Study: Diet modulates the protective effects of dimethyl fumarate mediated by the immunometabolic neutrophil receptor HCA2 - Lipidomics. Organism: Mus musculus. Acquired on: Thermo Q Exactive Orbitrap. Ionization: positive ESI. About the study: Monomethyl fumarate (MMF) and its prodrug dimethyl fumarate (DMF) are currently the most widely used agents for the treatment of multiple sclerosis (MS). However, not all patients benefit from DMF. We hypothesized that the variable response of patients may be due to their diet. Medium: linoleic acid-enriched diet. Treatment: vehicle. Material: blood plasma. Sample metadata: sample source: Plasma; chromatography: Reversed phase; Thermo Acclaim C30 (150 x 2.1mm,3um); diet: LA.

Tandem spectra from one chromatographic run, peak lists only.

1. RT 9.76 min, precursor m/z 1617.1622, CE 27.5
146.982/333 184.074/1000 601.521/73 623.502/347 624.507/178 649.518/313 650.522/168 747.495/149 748.503/73 773.512/98 774.516/100 806.570/116 832.584/102 833.588/82

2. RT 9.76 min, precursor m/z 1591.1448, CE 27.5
146.982/487 184.074/1000 198.089/102 597.490/82 601.520/135 602.527/75 623.504/833 624.506/491 649.518/79 650.524/71 747.494/345 748.502/250 806.569/290 807.568/157

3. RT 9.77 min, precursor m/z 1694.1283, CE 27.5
138.405/36 146.982/515 184.074/315 210.213/45 272.181/61 304.295/54 601.526/162 602.529/105 623.503/1000 624.507/366 747.497/366 748.503/214 806.569/277 807.579/171

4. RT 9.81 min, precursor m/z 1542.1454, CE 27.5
125.000/26 184.074/1000 758.570/23

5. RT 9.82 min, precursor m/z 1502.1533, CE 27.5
118.596/28 125.000/25 127.521/28 147.263/26 154.205/25 184.074/1000 189.703/23 198.089/28 391.638/25 646.667/25 1110.131/33

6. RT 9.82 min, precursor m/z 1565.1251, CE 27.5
125.000/32 146.982/147 184.074/1000 185.076/77 597.489/96 598.493/63 601.522/32 623.502/128 624.511/113 721.481/69 747.493/36 748.497/47 806.579/40 807.567/42

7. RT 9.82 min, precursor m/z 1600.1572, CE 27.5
115.758/54 146.982/205 154.592/56 184.074/1000 185.077/82 193.906/64 203.750/73 250.210/76 255.588/73 385.305/97 392.874/124 480.788/105 623.499/170 649.514/208

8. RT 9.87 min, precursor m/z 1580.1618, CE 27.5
125.000/24 146.982/55 184.074/1000 198.089/24 623.504/43 624.504/22

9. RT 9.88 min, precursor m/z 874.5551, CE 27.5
81.070/32 83.055/24 86.097/352 91.953/117 146.982/701 313.274/41 513.979/29 601.519/161 623.503/1000 640.549/29 650.855/26 747.496/316 777.912/30 806.569/236

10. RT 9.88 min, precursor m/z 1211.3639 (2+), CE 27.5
491.257/76 601.523/117 623.503/1000 624.509/273 649.518/596 650.520/170 747.496/592 748.504/163 773.511/303 774.518/75 806.569/631 807.578/205 832.590/297 833.597/104

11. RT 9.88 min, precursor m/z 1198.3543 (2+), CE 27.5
597.491/173 598.493/85 601.523/122 623.503/1000 624.505/298 649.525/204 685.435/450 686.441/561 721.479/107 747.495/599 748.496/223 806.570/565 807.579/173 832.583/92

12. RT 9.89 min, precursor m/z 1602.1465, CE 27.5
146.982/480 184.074/1000 244.008/94 294.557/94 355.644/135 464.898/139 490.804/109 601.516/250 623.503/700 635.506/460 649.520/239 747.492/249 759.491/207 806.574/341

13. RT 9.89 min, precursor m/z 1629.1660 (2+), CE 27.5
623.501/938 624.500/323 635.505/369 649.521/1000 650.531/387 747.501/448 748.501/292 773.514/438 774.514/313 806.571/563 807.572/292 818.565/322 832.591/738 833.581/493

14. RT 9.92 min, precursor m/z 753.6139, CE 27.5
86.097/32 184.074/1000

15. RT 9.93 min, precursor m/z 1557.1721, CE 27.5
146.982/79 184.074/1000 185.077/45 511.219/29 623.504/53 624.507/46 649.521/67 650.524/55 651.514/26 748.495/35 832.591/39 842.908/26 860.946/30 1151.590/34

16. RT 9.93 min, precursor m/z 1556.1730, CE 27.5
125.000/37 146.982/98 184.074/1000 198.089/31 583.468/25 623.502/109 624.507/25 649.520/107 650.525/41 747.498/53 773.503/51 806.567/35 807.566/29 832.571/47

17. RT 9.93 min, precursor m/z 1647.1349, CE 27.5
125.000/44 146.983/46 184.074/1000 185.077/27 415.472/28 421.012/22 480.692/26 650.524/31 788.216/30 1083.517/31 1122.947/40

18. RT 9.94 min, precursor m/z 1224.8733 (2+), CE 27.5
623.501/487 624.507/208 627.539/172 637.193/112 649.521/767 650.525/255 685.437/848 686.442/1000 747.497/188 748.503/122 773.511/392 774.515/138 806.570/222 832.585/391

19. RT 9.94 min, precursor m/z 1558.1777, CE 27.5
146.982/79 184.074/1000 185.077/104 244.172/35 260.685/36 301.808/37 538.529/42 550.451/46 561.010/46 623.514/68 650.525/67 653.398/46 675.529/54 1429.626/53

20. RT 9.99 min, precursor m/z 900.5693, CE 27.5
81.070/48 86.097/325 91.952/173 146.982/789 195.206/38 302.340/41 627.533/147 649.411/57 649.518/1000 711.916/39 773.514/346 806.058/46 818.172/50 832.582/210

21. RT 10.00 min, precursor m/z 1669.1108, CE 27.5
128.294/180 131.961/175 146.982/408 176.643/198 184.074/593 218.766/228 237.750/208 316.385/245 351.772/243 375.032/239 505.869/259 623.503/1000 747.497/347 1045.085/310

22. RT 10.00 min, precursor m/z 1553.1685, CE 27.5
125.000/24 146.982/25 184.074/1000 185.077/65 198.089/20 539.257/24 563.409/26 835.633/26 1173.469/25

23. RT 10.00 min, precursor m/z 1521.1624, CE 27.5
125.000/45 146.982/141 184.074/1000 220.935/32 246.262/34 255.829/36 299.377/37 400.999/33 430.757/36 673.513/50 674.517/84 675.523/86 1099.258/46

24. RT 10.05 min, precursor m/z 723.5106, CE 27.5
55.029/61 57.070/22 60.055/22 439.205/159 495.268/1000 551.330/750 607.393/346 663.456/63

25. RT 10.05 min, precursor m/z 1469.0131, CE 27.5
107.898/26 146.982/532 184.074/105 293.291/29 298.238/29 313.275/38 322.057/27 601.518/193 623.503/1000 747.495/368 806.566/301 985.703/32 1138.587/35 1379.240/37

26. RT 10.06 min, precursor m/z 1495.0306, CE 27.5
146.961/46 146.982/528 184.074/542 627.535/131 649.519/1000 773.512/353 832.582/219 960.623/51 1484.324/58

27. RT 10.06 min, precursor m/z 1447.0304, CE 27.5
125.000/33 184.074/1000 784.582/28

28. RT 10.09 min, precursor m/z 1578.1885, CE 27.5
125.000/32 146.982/58 184.074/1000 185.078/46 198.090/24 611.506/38 623.502/56 624.506/38 747.504/21

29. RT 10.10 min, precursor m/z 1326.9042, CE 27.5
91.950/532 495.268/1000 496.269/584 551.331/874 552.332/573 607.393/449 608.393/312 807.348/228

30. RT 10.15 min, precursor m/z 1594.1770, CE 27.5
125.000/28 184.074/1000 198.090/21 784.586/24 810.606/23

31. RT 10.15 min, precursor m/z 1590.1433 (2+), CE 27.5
313.274/32 491.256/24 601.521/77 623.503/1000 624.501/35 747.496/603 806.570/833 807.575/33

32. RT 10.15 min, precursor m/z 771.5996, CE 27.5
86.097/42 91.951/44 184.074/1000 185.078/259 186.078/191 187.081/22

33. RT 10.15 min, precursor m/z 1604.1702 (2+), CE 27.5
601.519/94 623.503/1000 624.507/452 649.517/292 650.525/122 747.496/616 748.499/260 773.510/248 794.610/183 806.570/788 807.574/317 810.598/68 832.589/205 833.594/134

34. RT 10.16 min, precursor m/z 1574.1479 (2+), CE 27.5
601.522/124 607.507/184 611.505/90 623.503/1000 624.508/222 731.500/713 735.497/128 747.495/540 748.505/150 784.594/136 790.574/373 806.570/742 807.572/212 2338.029/76

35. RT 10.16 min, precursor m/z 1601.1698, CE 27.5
146.982/543 184.074/750 198.090/158 623.502/1000 624.504/514 633.521/501 634.533/293 747.493/246 748.499/166 757.514/565 758.516/500 807.570/256 816.599/364 1522.121/152

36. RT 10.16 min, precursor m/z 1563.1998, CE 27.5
125.000/28 146.982/24 184.074/1000 185.077/70 623.503/27 993.772/26 1051.603/25 1104.318/23

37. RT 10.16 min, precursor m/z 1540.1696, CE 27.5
125.000/37 184.074/1000 185.078/33 424.530/21 772.568/24 1112.608/20

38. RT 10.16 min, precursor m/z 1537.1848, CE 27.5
125.000/26 184.074/1000 185.078/36

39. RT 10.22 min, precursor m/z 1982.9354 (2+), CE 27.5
313.274/49 491.255/32 601.519/92 623.503/1000 624.506/269 625.509/23 747.361/28 747.496/649 748.497/176 798.600/34 806.569/902 807.572/300 1590.138/40 1591.149/36

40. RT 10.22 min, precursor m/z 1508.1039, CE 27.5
125.000/38 184.074/1000 185.078/49

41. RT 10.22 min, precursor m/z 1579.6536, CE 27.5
125.000/31 184.074/1000 185.077/56 198.090/21 623.503/72 624.507/22 747.499/35 806.572/26

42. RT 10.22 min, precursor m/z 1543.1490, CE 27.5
125.000/31 184.074/1000 185.078/56

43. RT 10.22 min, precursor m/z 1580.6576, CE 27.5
125.000/27 146.982/31 184.074/1000 185.077/90 198.090/28 623.503/83 624.505/47 747.493/23 748.500/22 806.569/29

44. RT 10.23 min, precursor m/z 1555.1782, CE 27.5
125.000/30 184.074/1000 185.077/118 186.079/29

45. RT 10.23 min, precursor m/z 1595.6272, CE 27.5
125.000/31 184.074/1000 185.077/63

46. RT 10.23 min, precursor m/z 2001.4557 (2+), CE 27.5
623.502/930 624.508/460 649.521/225 673.522/137 747.495/619 748.504/266 757.520/200 773.516/143 785.587/108 806.570/1000 807.572/375 816.591/130 832.588/181 833.590/170

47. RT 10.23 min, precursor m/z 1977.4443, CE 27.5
146.982/183 184.074/1000 185.077/65 198.090/86 601.522/38 611.510/76 623.504/528 624.506/249 649.523/63 747.496/234 748.499/122 749.506/46 806.568/243 807.569/123

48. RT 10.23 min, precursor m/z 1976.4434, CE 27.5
146.982/123 184.074/1000 185.077/80 198.090/55 601.522/54 623.501/444 624.503/165 649.519/38 732.510/38 747.494/180 748.496/70 784.591/40 806.573/194 807.573/72

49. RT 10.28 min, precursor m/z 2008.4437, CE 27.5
146.982/287 184.074/357 198.090/118 601.521/126 623.503/1000 624.507/325 649.521/92 673.518/297 674.526/119 747.494/420 748.499/145 797.517/96 806.569/415 807.568/154

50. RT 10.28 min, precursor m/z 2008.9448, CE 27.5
146.982/285 184.074/449 198.090/128 623.503/1000 624.508/458 649.520/294 673.520/244 674.521/162 747.497/436 748.497/188 773.514/114 797.518/97 806.569/418 807.569/212

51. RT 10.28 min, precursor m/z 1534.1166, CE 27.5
125.000/42 184.074/1000 185.077/77 507.382/22 507.454/22

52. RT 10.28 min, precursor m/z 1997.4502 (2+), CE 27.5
623.503/919 624.506/483 649.516/207 650.521/132 673.521/218 747.496/587 748.493/305 773.510/130 784.582/232 806.570/1000 807.573/558 808.579/132 832.590/196 856.588/164

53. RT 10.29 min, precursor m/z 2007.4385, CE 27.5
146.982/305 184.074/859 198.090/144 313.275/112 601.520/124 623.503/1000 624.508/190 649.523/93 673.519/346 674.527/115 747.497/419 797.513/158 806.571/509 856.590/179

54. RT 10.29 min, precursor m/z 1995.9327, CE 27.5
146.982/264 184.074/869 198.089/108 601.523/88 623.503/1000 624.506/238 649.523/225 650.526/59 673.524/114 747.497/314 748.500/102 806.571/376 807.573/107 832.586/122

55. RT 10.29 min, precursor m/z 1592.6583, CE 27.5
125.000/34 146.982/102 184.074/1000 198.089/35 602.528/22 623.504/196 624.506/219 625.513/69 747.505/73 748.496/61 749.505/55 806.565/61 807.572/48 808.575/23

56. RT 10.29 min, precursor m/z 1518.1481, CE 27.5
125.000/25 184.074/1000 185.078/65

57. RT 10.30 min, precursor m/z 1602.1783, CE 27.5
125.000/28 146.982/31 184.049/24 184.074/1000 198.090/24 207.464/21 462.518/24 514.488/26 825.442/29 951.727/27 1464.808/30

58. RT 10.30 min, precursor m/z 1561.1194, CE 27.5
125.000/35 176.579/20 184.074/1000 185.077/90 320.331/27 322.482/29 399.616/32 614.812/26 621.873/33 812.360/34

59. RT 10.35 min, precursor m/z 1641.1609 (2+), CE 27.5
601.520/77 623.503/801 624.507/415 651.536/113 673.519/1000 674.522/490 747.495/388 748.493/217 797.511/632 798.512/373 806.570/456 807.575/275 856.585/541 857.589/400

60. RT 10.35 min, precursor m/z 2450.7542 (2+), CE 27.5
623.502/583 624.508/206 649.523/284 673.519/1000 674.522/430 747.495/293 773.518/246 797.512/730 798.506/306 806.572/616 807.574/196 832.581/306 856.585/938 857.594/324

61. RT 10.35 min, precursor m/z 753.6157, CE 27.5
86.097/87 146.982/55 184.074/1000 570.524/188 694.517/61

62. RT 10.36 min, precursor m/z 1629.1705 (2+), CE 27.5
623.503/542 624.507/213 649.517/471 651.536/163 673.518/1000 674.519/309 747.496/332 773.513/251 797.508/533 798.517/250 806.567/385 832.582/255 856.585/546 857.594/196

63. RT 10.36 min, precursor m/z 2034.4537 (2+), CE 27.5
623.502/554 624.504/286 649.519/521 673.519/1000 674.522/486 747.496/316 773.511/284 797.512/670 798.515/299 806.569/448 807.578/265 832.584/357 856.583/643 857.588/426

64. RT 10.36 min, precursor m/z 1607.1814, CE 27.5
125.000/27 146.981/30 184.074/1000 184.098/21 185.077/59 507.417/24 650.526/20 822.604/24 1600.841/35

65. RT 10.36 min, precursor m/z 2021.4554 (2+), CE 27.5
623.502/712 624.507/266 649.515/430 673.520/1000 674.520/527 747.496/468 756.559/299 773.511/234 797.513/686 798.519/209 806.571/597 832.581/426 856.586/721 857.587/359

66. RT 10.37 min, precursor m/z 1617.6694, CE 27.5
125.000/30 146.982/83 184.074/1000 198.089/31 599.505/22 623.503/53 624.507/37 649.521/49 650.523/35 673.521/51 674.525/38 747.498/21 784.593/25 834.599/32

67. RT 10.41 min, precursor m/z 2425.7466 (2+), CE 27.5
599.505/355 623.500/266 673.524/1000 674.526/326 697.480/226 723.503/433 773.505/332 782.570/478 797.517/694 798.523/308 806.565/479 832.578/332 856.588/986 857.586/417

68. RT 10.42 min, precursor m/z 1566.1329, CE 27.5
146.982/234 184.074/1000 185.077/47 198.089/51 573.490/56 577.524/74 599.503/200 623.503/252 649.520/69 673.519/46 723.503/99 747.497/95 782.574/105 806.572/60

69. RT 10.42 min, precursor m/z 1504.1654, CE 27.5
125.000/33 184.074/1000

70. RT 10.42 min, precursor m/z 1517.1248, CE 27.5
146.982/493 184.074/1000 573.487/143 574.487/80 599.503/210 600.505/92 697.481/105 698.477/78 723.493/102 724.493/69 756.553/135 757.549/71 782.566/62 783.563/98

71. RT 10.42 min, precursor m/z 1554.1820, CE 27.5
125.000/27 146.982/76 184.074/1000 198.089/32 496.440/20 577.523/30 599.505/61 617.897/21 623.502/26 673.517/24 723.499/32 756.542/26 782.568/47 782.808/22

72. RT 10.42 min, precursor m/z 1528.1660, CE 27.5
125.000/27 146.982/47 184.074/1000 198.089/25

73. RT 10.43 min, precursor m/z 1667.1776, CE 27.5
146.982/511 184.073/1000 296.033/200 311.306/215 472.724/230 524.320/232 530.154/225 649.518/720 650.524/230 673.520/910 674.522/420 725.140/287 773.510/274 798.524/285

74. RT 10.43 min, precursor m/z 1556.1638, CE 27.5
125.000/36 146.982/116 184.074/1000 185.077/52 186.079/24 198.090/50 599.504/96 600.508/33 649.513/26 673.524/27 723.500/62 782.567/55 783.576/26 1083.347/31

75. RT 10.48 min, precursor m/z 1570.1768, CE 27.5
125.000/25 184.074/1000 760.587/23 810.604/24

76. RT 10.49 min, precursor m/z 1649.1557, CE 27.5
125.000/30 184.074/1000 760.584/34

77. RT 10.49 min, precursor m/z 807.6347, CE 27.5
86.097/63 91.951/21 184.074/1000

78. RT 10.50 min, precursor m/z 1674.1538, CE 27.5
125.000/36 125.734/21 158.988/22 184.074/1000 185.079/25 187.665/22 193.538/22 227.114/21 295.675/26 321.518/26 551.666/32 1052.898/37 1201.338/33 1618.083/40

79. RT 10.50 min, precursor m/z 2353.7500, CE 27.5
184.074/1000 282.596/91 479.425/91 502.222/97 572.687/109 599.506/175 616.582/102 782.566/151 1108.467/122 1437.976/126 1510.021/125

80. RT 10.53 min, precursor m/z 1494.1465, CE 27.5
125.000/31 184.074/1000 734.569/24 760.587/23

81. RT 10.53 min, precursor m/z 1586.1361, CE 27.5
125.000/27 184.074/1000 760.588/31

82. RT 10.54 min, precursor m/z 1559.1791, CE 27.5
125.000/36 184.074/1000 185.077/52 387.043/23 798.609/21 905.473/22

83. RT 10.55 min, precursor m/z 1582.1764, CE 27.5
114.277/29 136.567/37 143.020/31 144.964/37 147.691/33 184.074/1000 433.182/48 445.166/52 1216.165/64

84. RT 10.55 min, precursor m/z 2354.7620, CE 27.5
184.074/1000 224.719/94 316.387/105 489.774/105 611.916/110 727.636/106 798.822/118 1412.239/137 1906.976/150 2119.426/129

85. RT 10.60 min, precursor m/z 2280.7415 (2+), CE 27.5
760.587/1000 761.590/234 774.602/55 1520.168/287 1521.170/167

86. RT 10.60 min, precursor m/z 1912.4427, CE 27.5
146.982/120 184.074/1000 185.077/47 198.089/48 577.519/71 578.521/26 599.502/186 600.503/85 723.496/151 724.500/55 760.591/71 761.592/26 782.569/181 783.573/100

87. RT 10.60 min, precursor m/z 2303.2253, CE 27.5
184.074/480 185.077/40 198.090/153 467.255/44 577.521/344 578.525/134 599.503/924 600.507/291 723.496/705 724.497/185 760.589/53 782.569/1000 783.572/310 784.575/47

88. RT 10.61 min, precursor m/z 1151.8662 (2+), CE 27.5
184.074/1000 227.576/86 271.456/90 303.541/80 400.701/97 443.216/96 480.241/102 504.353/102 599.506/217 665.999/107 723.511/164 760.586/120 782.576/244 1256.224/122

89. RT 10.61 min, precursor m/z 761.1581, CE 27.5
86.097/36 184.074/1000 185.078/40

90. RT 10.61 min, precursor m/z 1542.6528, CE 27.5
146.982/946 184.074/182 198.090/96 467.255/44 577.520/385 599.503/1000 600.504/94 723.495/605 724.490/46 782.421/23 782.569/586 783.563/53 1178.976/21

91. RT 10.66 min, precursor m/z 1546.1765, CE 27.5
125.000/25 184.074/1000 760.587/27 786.606/25
